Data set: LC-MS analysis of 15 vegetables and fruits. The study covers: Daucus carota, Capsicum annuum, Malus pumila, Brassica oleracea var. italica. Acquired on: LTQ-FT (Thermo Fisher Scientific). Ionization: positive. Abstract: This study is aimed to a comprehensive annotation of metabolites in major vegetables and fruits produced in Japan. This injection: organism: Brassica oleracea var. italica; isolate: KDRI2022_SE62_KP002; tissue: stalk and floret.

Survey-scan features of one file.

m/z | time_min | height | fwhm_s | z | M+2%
613.126 | 37.90 | 4.0e6 | 16 | 1 | 14
332.171 | 37.90 | 2.6e5 | 19 | 1 | -
423.179 | 37.97 | 1.5e6 | 23 | 1 | 4
468.237 | 37.97 | 2.8e5 | 23 | 1 | -
293.116 | 37.97 | 2.0e5 | 23 | 1 | -
344.116 | 37.97 | 1.9e5 | 32 | 1 | -
470.105 | 38.03 | 2.5e5 | 15 | 1 | -
649.197 | 38.15 | 6.8e5 | 18 | 1 | 9
825.265 | 38.15 | 3.7e5 | 18 | 1 | 11
890.294 | 38.15 | 1.3e5 | 15 | - | -
399.122 | 38.47 | 1.5e6 | 32 | 1 | 3
496.105 | 38.47 | 3.6e5 | 32 | 1 | 9
877.192 | 38.47 | 3.6e5 | 28 | 1 | 23
479.079 | 38.47 | 2.2e5 | 32 | 1 | 9
237.069 | 38.47 | 1.3e5 | 32 | 1 | -
377.145 | 38.59 | 1.5e5 | 17 | 1 | -
874.298 | 38.89 | 5.1e5 | 19 | 1 | 13
633.202 | 38.96 | 2.7e6 | 19 | 1 | 7
971.303 | 38.96 | 1.4e5 | 14 | 1 | -
556.105 | 39.02 | 1.8e6 | 18 | 1 | 11
613.127 | 39.08 | 3.0e5 | 18 | - | -
415.117 | 39.08 | 2.7e5 | 31 | 1 | -
964.133 | 39.08 | 2.2e5 | 14 | 3 | -
663.213 | 39.14 | 2.0e6 | 15 | 1 | 9
904.309 | 39.14 | 3.4e5 | 15 | 1 | 12
773.212 | 39.14 | 2.5e5 | 15 | 1 | 10
225.076 | 39.19 | 3.0e5 | 22 | 1 | -
404.155 | 39.23 | 2.1e5 | 22 | 1 | -
387.201 | 39.34 | 1.6e6 | 17 | 1 | 3
432.259 | 39.34 | 2.0e5 | 19 | 1 | -
501.159 | 39.34 | 1.9e5 | 29 | - | -
835.153 | 39.58 | 1.9e5 | 16 | - | -
627.155 | 39.76 | 4.1e6 | 16 | 1 | 8
465.102 | 39.76 | 2.3e5 | 16 | 1 | -
494.148 | 39.88 | 1.6e5 | 34 | 1 | -
531.170 | 39.92 | 2.0e5 | 14 | 1 | -
556.105 | 40.11 | 1.9e5 | 17 | 1 | -
611.160 | 40.17 | 1.1e7 | 20 | 1 | 8
627.155 | 40.17 | 8.8e6 | 16 | 1 | 8
449.107 | 40.17 | 5.5e5 | 20 | 1 | -
